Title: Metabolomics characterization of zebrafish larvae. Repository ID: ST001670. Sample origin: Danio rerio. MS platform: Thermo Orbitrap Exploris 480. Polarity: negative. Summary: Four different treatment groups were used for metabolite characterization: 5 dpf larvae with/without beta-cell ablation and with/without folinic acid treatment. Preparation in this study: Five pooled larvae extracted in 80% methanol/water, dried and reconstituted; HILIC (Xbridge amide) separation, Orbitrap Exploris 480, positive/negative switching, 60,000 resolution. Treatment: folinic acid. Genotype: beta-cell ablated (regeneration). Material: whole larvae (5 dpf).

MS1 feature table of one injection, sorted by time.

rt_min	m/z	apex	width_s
2.23	246.081	1.8e5	5
2.23	267.197	1.7e5	4
2.23	267.160	1.6e5	3
2.23	370.133	1.6e5	3
2.23	403.066	1.4e5	4
2.23	297.207	1.4e5	7
2.23	793.502	1.4e5	5
2.23	309.041	1.3e5	3
2.23	253.181	1.2e5	6
2.23	144.923	1.0e5	8
2.23	484.237	9.4e4	7
2.23	519.203	9.1e4	4
2.23	366.156	8.8e4	8
2.23	311.975	8.0e4	4
2.23	154.471	8.0e4	5
2.23	112.052	7.7e4	15
2.23	394.227	6.5e4	6
2.23	185.022	6.1e4	5
2.24	555.272	6.1e5	7
2.24	271.228	5.4e5	7
2.24	545.278	4.4e5	6
2.24	225.150	3.6e5	7
2.24	256.065	2.4e5	7
2.24	388.156	2.1e5	4
2.24	100.934	1.5e5	8
2.24	485.068	1.5e5	6
2.24	215.165	1.5e5	7
2.24	350.161	1.4e5	7
2.24	599.288	1.2e5	6
2.24	767.487	1.2e5	8
2.24	402.006	9.2e4	3
2.24	323.150	8.5e4	5
2.24	622.404	7.3e4	8
2.24	410.222	6.9e4	3
2.24	704.312	6.4e4	3
2.25	376.250	1.1e5	9
2.25	201.150	8.0e4	12
2.26	399.006	2.2e5	5
2.26	115.004	1.8e5	7
2.26	129.019	1.5e5	5
